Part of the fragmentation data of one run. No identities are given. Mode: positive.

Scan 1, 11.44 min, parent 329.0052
Peak m/z	abundance %
98.9841	11
141.8795	2
174.9920	34
176.9890	16
195.1220	4
205.2342	2
250.9998	58
252.0027	12
252.9967	100
256.0247	2
256.3072	3
289.2991	2
293.3426	3
311.2209	8

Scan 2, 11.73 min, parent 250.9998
Peak m/z	abundance %
57.9557	3
63.0218	4
65.9037	3
66.9109	4
68.0813	4
96.8680	3
98.9842	76
121.9727	4
140.9440	3
174.9920	100
175.1609	4
194.7896	3
199.1816	5
244.2338	4

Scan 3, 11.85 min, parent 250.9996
Peak m/z	abundance %
84.0424	4
85.9039	3
98.9841	76
101.9317	3
111.1342	3
118.9148	3
174.9919	100
181.0760	3
199.1849	4
249.1519	3

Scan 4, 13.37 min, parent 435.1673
Peak m/z	abundance %
249.0473	2
267.0592	25
268.0625	2
290.0755	4
294.1065	12
308.0316	12
331.1274	2
390.1098	100
391.1134	13
391.2843	3

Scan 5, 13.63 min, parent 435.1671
Peak m/z	abundance %
249.0481	1
267.0590	26
268.0628	2
290.0751	4
294.1062	12
308.0314	13
331.1265	2
390.1096	100
391.1129	13
391.2843	3

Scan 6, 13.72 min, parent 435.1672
Peak m/z	abundance %
249.0482	1
267.0589	27
268.0626	1
290.0749	4
294.1061	12
308.0313	13
331.1257	2
389.3330	1
390.1096	100
390.4465	1
390.8877	1
391.1129	14
391.2843	3

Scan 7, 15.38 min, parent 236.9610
Peak m/z	abundance %
148.1622	4
155.0368	38
156.0446	100
157.0339	13
157.0480	15
158.0417	33
180.1098	12
182.8459	5
198.9863	14
200.9841	45
209.1171	6
213.0123	8
219.1376	5
219.1739	5

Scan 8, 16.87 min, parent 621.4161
Peak m/z	abundance %
249.1378	4
252.0869	4
293.2301	6
329.2586	5
356.1813	4
389.2513	6
391.2843	20
429.7805	4
447.2940	4
448.1589	7
494.6745	4
505.3381	5
563.3762	12
621.4185	100

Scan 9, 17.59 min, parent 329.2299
Peak m/z	abundance %
98.9842	11
174.9922	34
176.9892	12
195.1237	2
199.1872	3
213.0719	2
226.0168	2
251.0000	57
252.0031	12
252.9969	100
256.3051	2
293.2112	3
293.2543	2
329.2318	2

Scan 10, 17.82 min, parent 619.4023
Peak m/z	abundance %
256.2838	2
293.2910	3
387.2362	3
389.4544	3
391.2843	13
419.0181	3
445.2784	4
448.1815	2
495.2942	2
503.3188	4
545.3664	3
561.3594	7
563.3757	2
619.4017	100

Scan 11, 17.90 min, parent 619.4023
Peak m/z	abundance %
199.1886	3
252.0973	3
329.2691	4
389.4385	4
391.2843	13
445.2766	4
448.1710	4
487.3218	3
503.3167	5
519.2788	3
543.8123	3
561.3617	8
563.0554	3
619.4017	100

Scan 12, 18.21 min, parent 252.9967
Peak m/z	abundance %
98.9842	100
99.0272	1
99.0559	1
99.0832	1
100.9885	2
116.9948	2
174.9920	68
175.9955	4
176.9889	69
199.1749	1

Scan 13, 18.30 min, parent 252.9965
Peak m/z	abundance %
83.0601	1
98.9841	100
99.0273	1
99.0556	1
116.9947	2
139.9595	1
174.9919	66
175.0913	1
175.9952	5
176.9889	64
188.0507	1

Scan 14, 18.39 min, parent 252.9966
Peak m/z	abundance %
63.0214	1
98.9841	100
113.0808	1
122.9434	1
126.9954	1
128.0198	1
145.9687	1
152.0400	1
155.0608	1
164.8918	1
174.9919	65
175.0936	1
175.9954	6
176.9889	62

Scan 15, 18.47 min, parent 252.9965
Peak m/z	abundance %
55.9279	2
64.9727	2
83.0601	2
98.9841	100
101.8643	2
174.9920	67
175.9951	5
176.9889	70
181.9864	2
234.7817	2

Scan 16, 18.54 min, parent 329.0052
Peak m/z	abundance %
98.9841	13
174.9919	33
175.9952	2
176.9889	14
250.9998	50
252.0030	10
252.8202	1
252.9967	100
253.1734	1
256.2713	1

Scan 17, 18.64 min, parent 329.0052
Peak m/z	abundance %
98.9841	14
174.9919	33
175.9953	2
176.9889	17
193.0029	1
250.1656	1
250.9997	58
252.0030	11
252.8227	1
252.9966	100
253.1718	1
293.2103	1
295.7604	1

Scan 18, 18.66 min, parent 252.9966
Peak m/z	abundance %
66.8862	4
70.0536	4
78.9491	4
93.0453	4
98.9841	100
112.1289	4
142.1221	4
174.9920	59
175.9713	4
175.9955	7
176.9889	62
186.0102	4
199.1774	6
215.8597	5

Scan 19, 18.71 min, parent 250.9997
Peak m/z	abundance %
62.0568	2
66.9303	3
81.0815	3
83.0601	2
98.9841	63
107.9300	3
132.8211	2
141.8517	3
174.9919	100
182.0836	2
223.0453	2
225.2597	2
237.9491	2
238.9142	3

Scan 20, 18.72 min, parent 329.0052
Peak m/z	abundance %
98.9841	11
138.8784	1
143.0435	1
162.8952	1
174.9919	31
176.9889	12
195.1217	2
212.7725	1
230.2552	1
250.9997	49
252.0030	10
252.9966	100
253.2874	1
256.1916	1

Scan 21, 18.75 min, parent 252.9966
Peak m/z	abundance %
56.9543	5
67.9795	6
88.0060	6
98.9841	100
102.1070	6
109.8708	6
138.1727	6
174.9920	75
176.9889	68
199.1822	7
221.7550	6
228.8987	6
246.1369	6
249.2561	6

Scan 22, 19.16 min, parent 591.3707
Peak m/z	abundance %
199.1772	1
252.0843	1
293.2906	1
332.0228	1
391.2843	8
429.2808	3
445.2773	1
448.1524	2
451.4171	1
487.3232	14
488.3267	4
545.3646	100
545.9252	1
546.3680	28

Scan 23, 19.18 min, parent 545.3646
Peak m/z	abundance %
213.1091	4
293.1443	3
293.3059	3
329.1922	3
373.7216	4
391.2843	19
429.2808	3
445.2771	7
448.1337	4
487.3236	100
488.3275	27
503.3186	89
504.3218	22
545.3715	3

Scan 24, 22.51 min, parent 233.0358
Peak m/z	abundance %
50.0154	4
69.0065	5
81.9896	5
83.0608	6
83.9606	5
91.8709	5
101.8633	4
149.0929	4
199.1766	5
200.2110	5
212.9197	4
215.0257	15
218.7636	5
233.0359	100

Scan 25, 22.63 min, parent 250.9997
Peak m/z	abundance %
65.0087	5
70.0862	5
83.8712	4
85.1032	5
96.0698	4
97.0793	4
98.9842	60
104.1223	4
106.1407	4
110.1289	4
125.9249	5
166.0952	5
174.9921	100
199.1713	5

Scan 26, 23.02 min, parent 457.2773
Peak m/z	abundance %
156.1846	6
181.2208	5
252.0880	6
256.2713	5
269.1056	5
293.2415	5
294.7891	5
313.1623	100
314.1667	15
369.2249	37
389.4669	6
391.2843	31
428.7551	6
448.1565	8

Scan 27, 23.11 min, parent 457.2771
Peak m/z	abundance %
149.9883	6
199.1835	6
231.9449	7
256.2839	11
275.2117	7
313.1619	100
329.2648	9
345.8281	7
361.7339	8
369.2238	45
391.2843	37
448.1313	6
448.1628	12
453.7739	6

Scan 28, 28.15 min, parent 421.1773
Peak m/z	abundance %
131.0491	9
133.0650	8
237.1909	5
252.0898	7
256.2463	6
277.1581	100
278.1618	19
299.1400	34
300.1441	5
316.1941	5
316.3253	5
343.4019	5
389.4667	5
391.2831	21

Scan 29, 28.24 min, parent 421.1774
Peak m/z	abundance %
131.0492	9
149.0551	4
166.7945	4
199.1750	5
206.2316	4
230.8028	4
252.0800	5
256.2248	7
256.2967	6
277.1582	100
278.1619	15
299.1403	40
300.1434	5
329.2459	6

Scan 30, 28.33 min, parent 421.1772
Peak m/z	abundance %
131.0492	14
232.8691	6
239.1481	9
252.0859	10
256.2657	9
277.1583	100
278.1614	17
293.1835	6
293.2124	10
293.2844	7
299.1401	32
317.1492	8
329.2566	9
419.0172	9

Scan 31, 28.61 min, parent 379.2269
Peak m/z	abundance %
91.0510	4
134.8976	4
145.8393	3
199.1774	4
237.0404	3
252.0839	4
259.2049	5
275.1619	5
284.0746	4
315.2287	46
316.2325	6
327.0519	4
364.2033	100
365.2079	10

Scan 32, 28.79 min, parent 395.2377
Peak m/z	abundance %
179.1427	2
245.2261	13
256.2848	2
261.2209	1
263.2364	19
279.2314	9
295.2632	3
327.2344	30
328.2391	1
362.1988	6
363.2109	100
363.9080	1
364.2138	6
377.3249	3

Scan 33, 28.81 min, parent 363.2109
Peak m/z	abundance %
100.1095	4
179.1430	4
199.1815	4
200.9214	4
245.2260	16
252.0891	5
261.2217	5
263.2366	25
279.2316	26
293.3340	5
325.2198	5
327.2344	100
337.9273	4
338.3210	4

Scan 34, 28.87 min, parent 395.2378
Peak m/z	abundance %
179.1426	1
245.2259	9
250.1857	2
256.2023	1
263.2364	17
279.2312	10
295.2622	2
327.2343	33
328.2361	2
331.2417	2
362.1999	4
363.2109	100
364.2148	8
377.3258	7

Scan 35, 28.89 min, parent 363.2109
Peak m/z	abundance %
98.9997	5
123.0386	6
128.9151	5
136.8634	5
238.8270	5
245.2258	10
263.2367	28
279.2310	28
285.2781	5
293.2164	6
327.2345	100
329.2513	6
351.7516	5
354.7023	6

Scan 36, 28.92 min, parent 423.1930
Peak m/z	abundance %
133.0647	20
199.1774	4
252.0870	4
279.1738	100
280.1773	19
293.1946	4
293.3309	6
293.3475	4
300.1440	3
301.1556	48
302.1596	8
319.1664	5
329.2494	4
373.7221	4

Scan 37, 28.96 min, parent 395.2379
Peak m/z	abundance %
141.9274	4
195.1234	4
211.9561	4
245.2260	12
256.3088	4
263.2365	19
279.2321	8
327.2345	36
328.2377	5
329.2492	4
363.2112	100
364.2142	13
373.6958	4
377.3258	23

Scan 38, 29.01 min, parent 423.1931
Peak m/z	abundance %
133.0647	22
256.2465	3
256.2664	3
256.3132	3
279.1738	100
280.1774	18
293.2635	4
301.1556	50
302.1581	6
302.7419	3
316.7983	3
319.1662	6
329.2624	4
391.2831	8

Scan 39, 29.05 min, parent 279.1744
Peak m/z	abundance %
109.8949	3
114.9631	2
133.0646	100
149.0231	95
167.0338	5
173.0964	4
179.1356	2
183.1632	2
205.0854	7
219.0568	4
232.1691	3
252.0834	4
252.1424	2
256.2684	2

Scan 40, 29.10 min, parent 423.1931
Peak m/z	abundance %
125.0259	4
133.0648	28
250.1914	4
278.8312	3
279.1738	100
280.1770	21
288.7063	3
301.1558	46
302.1596	7
319.1676	5
329.2513	4
372.4207	4
373.7380	4
404.3329	3

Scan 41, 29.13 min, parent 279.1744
Peak m/z	abundance %
76.0710	3
133.0647	85
134.0677	5
149.0232	100
167.0338	6
173.0959	7
187.0554	3
205.0852	10
222.9690	3
236.7463	4
244.0623	4
256.2142	4
256.2705	3
273.7154	3

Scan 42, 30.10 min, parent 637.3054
Peak m/z	abundance %
199.1788	7
252.0848	9
256.2552	6
279.8822	5
293.1970	5
329.2532	6
389.4710	5
391.2843	14
439.7104	6
448.1512	13
508.1128	6
525.1775	9
581.2413	100
582.2444	18

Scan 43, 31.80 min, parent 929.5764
Peak m/z	abundance %
256.2898	4
293.2374	3
391.2826	4
448.1410	4
473.0145	3
591.2591	12
609.2687	10
645.3220	5
651.2789	100
652.2824	27
799.6047	6
840.9045	4
887.5640	5
911.7114	4

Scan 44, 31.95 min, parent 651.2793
Peak m/z	abundance %
199.1647	5
256.2747	7
256.2852	6
293.2275	5
293.2544	6
329.2307	6
364.8713	5
423.8764	5
448.1187	10
503.2465	5
591.2603	14
609.2686	100
610.2722	22
645.2908	7

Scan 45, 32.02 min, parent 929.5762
Peak m/z	abundance %
256.3162	3
293.3071	3
391.2832	4
448.1212	6
538.1512	3
591.2589	13
609.2706	10
645.2936	5
650.2686	5
651.2792	100
652.2823	27
698.4958	3
802.8082	4
918.3058	3

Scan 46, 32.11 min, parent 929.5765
Peak m/z	abundance %
252.0795	4
256.2494	3
329.2472	4
448.1406	6
591.2588	12
609.2700	12
645.3240	4
651.2794	100
652.2822	24
652.9725	4
732.0518	4
799.6057	7
802.7963	5
888.5623	5

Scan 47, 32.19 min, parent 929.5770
Peak m/z	abundance %
448.1387	5
538.1378	4
591.2581	12
609.2699	6
617.7567	3
645.3183	5
651.2795	100
652.2830	26
732.1776	4
751.9943	3
799.5958	3
802.8015	6
838.3943	3
887.5595	6

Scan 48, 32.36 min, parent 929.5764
Peak m/z	abundance %
252.0777	4
256.2626	4
293.2528	4
591.2598	10
592.2605	4
609.2678	12
610.2794	4
645.3258	4
651.2790	100
652.2825	30
799.6031	7
802.7964	5
887.5676	5
888.5695	4

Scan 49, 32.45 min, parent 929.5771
Peak m/z	abundance %
448.1289	3
472.9536	4
591.2585	13
609.2684	11
645.2973	4
650.2681	4
651.2792	100
652.2828	24
790.0200	4
799.6000	8
802.8050	4
806.9847	3
887.5691	4
911.7377	4

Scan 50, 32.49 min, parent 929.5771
Peak m/z	abundance %
293.2165	3
448.1310	5
591.2592	12
592.2620	4
609.2670	6
610.2731	3
645.3090	4
651.2791	100
652.2831	38
653.2880	5
799.5981	7
800.6047	4
802.8027	4
887.5611	4

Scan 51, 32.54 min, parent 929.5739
Peak m/z	abundance %
389.4731	4
448.1362	4
591.2587	10
592.2634	4
609.2686	9
645.3145	4
651.2787	100
652.2822	24
799.6037	7
800.6075	3
802.7920	3
887.5592	5
888.5681	3
911.7205	3

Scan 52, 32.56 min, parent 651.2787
Peak m/z	abundance %
166.0568	5
199.1649	8
228.8735	5
252.0684	5
293.2887	5
395.9615	4
448.1222	9
560.6249	5
565.2238	4
591.2593	15
609.2682	100
610.2737	25
642.9722	5
645.2981	11

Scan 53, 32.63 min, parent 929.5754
Peak m/z	abundance %
252.0786	3
448.1390	3
495.2228	3
516.2089	3
591.2583	13
609.2696	9
610.2766	4
645.3187	5
651.2789	100
652.2822	23
799.6010	10
887.5679	6
888.5698	3
911.7304	3

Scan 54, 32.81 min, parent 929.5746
Peak m/z	abundance %
256.2633	3
256.2867	4
329.2505	4
418.9709	3
591.2579	11
592.2611	3
609.2664	6
645.3251	3
651.2798	100
652.2831	26
789.7971	3
799.6038	9
802.8005	4
887.5670	5

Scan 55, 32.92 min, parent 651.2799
Peak m/z	abundance %
252.0760	4
256.2606	3
256.2920	3
293.2190	4
293.2445	3
329.2478	3
415.3568	3
448.1430	5
538.1550	3
591.2599	13
592.2619	5
597.7056	3
609.2695	100
610.2728	21

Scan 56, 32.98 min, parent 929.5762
Peak m/z	abundance %
293.1779	3
293.2980	2
329.2586	2
448.1584	4
591.2593	11
609.2693	6
610.2747	2
651.2802	100
652.2834	20
731.4993	2
799.6049	9
802.8091	3
888.5770	3
911.7347	3

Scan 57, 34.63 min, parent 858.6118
Peak m/z	abundance %
448.1317	17
530.3691	52
531.3711	14
548.3798	77
549.3845	23
574.3381	100
575.3408	29
592.3488	70
593.3519	22
651.5345	42
652.5394	16
798.5898	23
799.5866	15
801.5490	20

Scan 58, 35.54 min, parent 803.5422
Peak m/z	abundance %
293.2199	3
329.2329	3
391.2843	7
408.1078	2
413.2653	100
413.4498	3
448.1256	3
454.2884	2
519.2918	25
520.2950	7
521.3090	4
523.3229	28
524.3262	11
645.2963	5

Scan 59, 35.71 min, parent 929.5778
Peak m/z	abundance %
448.1199	3
591.2580	10
609.2678	5
610.2791	2
645.2889	3
651.2789	100
652.2828	19
732.9907	2
799.6039	13
800.6087	4
861.4728	13
862.4756	3
887.5625	3
911.7292	4

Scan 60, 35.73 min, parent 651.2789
Peak m/z	abundance %
199.1667	3
226.0141	3
252.0709	3
256.0350	3
293.1982	3
448.1236	5
483.9228	3
509.7564	3
538.1133	3
571.5085	3
591.2596	16
609.2686	100
610.2710	18
645.3011	4

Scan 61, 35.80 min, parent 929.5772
Peak m/z	abundance %
252.0662	2
448.1168	3
591.2584	10
609.2686	6
645.2873	2
651.2792	100
652.2821	19
799.6033	14
800.6012	3
802.8339	2
861.4736	14
862.4749	4
887.5714	3
911.7256	4

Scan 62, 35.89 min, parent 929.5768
Peak m/z	abundance %
252.0684	3
448.1204	3
591.2586	9
592.2587	2
609.2700	5
617.7592	3
645.2933	3
651.2794	100
652.2832	18
673.5032	2
799.6021	12
800.6064	3
861.4738	16
887.5660	3

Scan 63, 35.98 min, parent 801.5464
Peak m/z	abundance %
252.0110	3
252.0695	4
373.7264	3
448.1206	6
473.0007	5
517.2769	66
518.2802	24
519.2921	75
520.2955	15
523.3231	100
524.3270	31
589.9793	3
602.7020	3
645.2911	4

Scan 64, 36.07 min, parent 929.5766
Peak m/z	abundance %
591.2596	8
592.2599	2
609.2693	5
631.4872	2
650.2736	3
651.2800	100
652.2841	19
799.6050	12
800.6057	4
802.8472	2
861.4738	14
862.4783	4
887.5622	2
911.7301	4

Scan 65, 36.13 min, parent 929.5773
Peak m/z	abundance %
256.2592	2
448.1164	3
591.2593	9
592.2609	2
609.2682	5
645.2868	3
651.2801	100
652.2834	20
799.6037	12
800.6121	3
802.8409	2
861.4747	14
862.4730	4
911.7289	3

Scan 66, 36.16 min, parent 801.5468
Peak m/z	abundance %
252.0663	4
256.1843	5
256.3216	5
315.8306	4
448.1216	7
517.2772	54
518.2793	20
519.2928	82
520.2956	14
523.3236	100
524.3267	22
538.1735	4
645.2931	7
739.6972	6

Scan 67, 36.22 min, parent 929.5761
Peak m/z	abundance %
256.2009	2
329.2364	2
591.2592	9
609.2712	5
645.3022	2
651.2805	100
652.2851	16
790.1116	2
799.6023	11
800.6107	3
802.8447	2
861.4750	11
862.4786	3
911.7244	3

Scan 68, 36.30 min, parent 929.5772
Peak m/z	abundance %
252.0741	2
448.1332	2
591.2615	9
609.2709	5
645.3087	2
650.2757	2
651.2807	100
652.2842	18
799.6050	11
800.6134	3
861.4757	13
862.4767	2
887.5686	2
911.7289	4

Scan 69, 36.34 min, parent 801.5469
Peak m/z	abundance %
293.2880	5
329.2376	6
448.1295	9
449.2991	5
473.0077	5
517.2775	36
518.2816	15
519.2932	93
520.2963	20
523.3243	100
524.3274	26
645.3109	9
731.6349	5
739.6883	7

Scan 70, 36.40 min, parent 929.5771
Peak m/z	abundance %
448.1407	3
591.2603	9
592.2610	2
609.2693	5
610.2690	2
645.3241	3
651.2805	100
652.2841	17
799.6045	12
800.6050	3
802.8425	2
861.4762	14
862.4819	2
911.7288	4

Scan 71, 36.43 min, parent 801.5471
Peak m/z	abundance %
256.2893	6
293.1711	6
357.7332	5
373.7366	5
418.3067	5
448.1312	7
517.2774	25
518.2812	14
519.2929	100
520.2966	25
523.3237	95
524.3287	28
645.3062	10
722.0730	5

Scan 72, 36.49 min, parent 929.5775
Peak m/z	abundance %
591.2599	11
592.2611	2
609.2706	5
629.4377	2
645.2935	2
651.2806	100
652.2840	18
799.6047	12
800.6063	3
802.8443	2
861.4760	15
862.4772	3
887.5655	2
911.7286	4

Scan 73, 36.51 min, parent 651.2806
Peak m/z	abundance %
240.0802	3
246.0806	2
256.1855	3
277.0362	2
305.1275	3
311.0023	3
448.0980	3
503.2466	5
591.2606	14
592.2728	2
608.2633	4
609.2704	100
610.2741	17
645.2600	3

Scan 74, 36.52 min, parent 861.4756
Peak m/z	abundance %
256.1857	4
256.2218	4
256.2983	4
448.1258	5
473.0304	4
583.2523	100
584.2546	24
605.2366	46
606.2405	12
617.8339	4
641.0781	4
645.3022	5
802.8480	6
841.1254	5

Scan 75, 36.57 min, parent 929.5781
Peak m/z	abundance %
448.1254	2
473.0054	2
591.2601	11
609.2726	4
645.3028	2
651.2814	100
652.2847	16
799.6061	10
800.6049	2
802.8383	2
861.4776	13
862.4800	3
887.5621	2
911.7255	4

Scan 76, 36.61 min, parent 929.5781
Peak m/z	abundance %
591.2604	9
592.2623	4
609.2724	2
651.2812	100
652.2845	39
653.2908	3
799.6058	10
800.6074	5
802.8444	2
861.4775	11
862.4800	6
887.5646	1
911.7286	2
912.7339	2

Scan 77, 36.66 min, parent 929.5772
Peak m/z	abundance %
252.0886	2
448.1514	2
591.2604	9
609.2706	5
645.3369	2
650.2791	2
651.2811	100
652.2847	17
799.6046	10
800.6100	2
861.4754	12
862.4754	4
887.5642	2
911.7346	3

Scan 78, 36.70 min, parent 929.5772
Peak m/z	abundance %
448.1409	2
591.2610	9
592.2622	2
609.2682	4
645.3231	2
651.2811	100
652.2849	34
653.2872	3
799.6050	11
800.6088	4
802.8489	2
861.4764	9
862.4805	4
911.7347	3

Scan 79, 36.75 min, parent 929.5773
Peak m/z	abundance %
591.2604	10
592.2635	3
609.2708	5
645.3264	2
650.2787	2
651.2813	100
652.2850	17
652.9673	2
799.6051	9
800.6075	3
861.4763	16
862.4789	3
887.5686	2
911.7316	3

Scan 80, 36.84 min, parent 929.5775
Peak m/z	abundance %
252.0713	2
448.1281	2
473.0428	2
591.2606	10
609.2717	3
615.4973	2
645.3016	2
651.2814	100
652.2850	17
799.6064	10
800.6124	3
861.4761	13
862.4850	2
911.7320	3

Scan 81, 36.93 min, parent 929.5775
Peak m/z	abundance %
448.1135	2
472.9983	2
591.2604	10
592.2629	2
609.2714	4
645.2852	2
651.2815	100
652.2853	16
799.6055	11
800.6077	2
861.4785	10
862.4822	3
887.5718	2
911.7336	2

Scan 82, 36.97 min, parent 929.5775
Peak m/z	abundance %
591.2614	8
592.2632	4
609.2716	4
610.2755	2
645.3127	2
650.2682	2
651.2812	100
652.2847	37
653.2878	2
799.6064	9
800.6085	4
802.8402	2
861.4767	11
862.4797	5

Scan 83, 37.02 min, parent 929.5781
Peak m/z	abundance %
448.1280	2
591.2610	9
592.2667	2
609.2707	4
610.2798	1
645.3010	2
651.2816	100
652.2852	17
799.6068	10
800.6111	2
861.4772	11
862.4785	2
887.5593	2
911.7305	3

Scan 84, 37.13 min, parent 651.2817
Peak m/z	abundance %
219.9720	3
256.2865	3
329.2262	3
448.1199	4
473.0107	3
503.2438	4
548.5234	3
591.2621	21
592.2700	4
608.2607	3
609.2712	100
610.2747	16
619.2588	3
645.2861	4

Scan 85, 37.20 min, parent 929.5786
Peak m/z	abundance %
448.1252	2
591.2610	10
609.2708	5
615.4998	2
645.3017	2
650.2756	3
651.2819	100
652.2851	17
799.6065	8
800.6111	4
841.0953	2
861.4771	12
862.4825	2
911.7350	2

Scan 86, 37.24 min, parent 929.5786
Peak m/z	abundance %
448.1255	2
591.2614	9
592.2622	3
609.2724	4
651.2816	100
652.2852	37
653.2877	3
799.6054	7
800.6077	5
802.8347	1
861.4775	11
862.4819	4
911.7306	2
912.7385	1

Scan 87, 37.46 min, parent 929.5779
Peak m/z	abundance %
256.2769	2
448.1299	2
591.2612	9
592.2604	2
609.2715	5
619.2633	2
645.3021	2
650.2698	1
651.2817	100
652.2849	16
799.6064	10
861.4767	11
862.4809	2
911.7323	3

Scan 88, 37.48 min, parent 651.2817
Peak m/z	abundance %
199.1736	2
256.2618	2
329.2437	2
421.2573	2
473.0108	2
490.8450	2
503.2466	3
591.2617	19
592.2659	3
608.2673	4
609.2711	100
610.2737	14
619.3813	2
645.3148	3

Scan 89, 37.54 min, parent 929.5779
Peak m/z	abundance %
329.2432	1
448.1327	3
591.2609	9
609.2703	4
645.3151	2
650.2742	2
651.2815	100
652.2844	19
740.2153	1
799.6050	8
800.6053	3
857.5676	1
861.4757	11
862.4824	2

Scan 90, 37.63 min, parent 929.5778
Peak m/z	abundance %
293.2159	1
293.2977	2
448.1401	2
591.2610	10
609.2699	5
645.3171	3
651.2820	100
652.2862	19
799.6057	7
800.6007	2
802.8539	2
861.4775	16
862.4810	3
911.7319	2

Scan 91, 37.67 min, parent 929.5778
Peak m/z	abundance %
448.1189	2
591.2614	9
592.2684	3
609.2721	3
610.2751	2
645.2908	2
651.2821	100
652.2856	36
653.2917	3
799.6040	6
800.6115	3
861.4775	19
862.4802	8
911.7346	2

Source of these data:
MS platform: LTQ Orbitrap
Study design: Comparative untargeted metabolomics of ethyl acetate extracts from seven seaweeds and many microalgal strains from a culture collection, to explore chemical diversity across algal groups. A second analysis compares strains within genera, including four Dunaliella tertiolecta strains from different environments.
Run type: blank
Dataset: Exploring the Chemical Space of Seaweeds and Microalgae Using Comparative Metabolomics
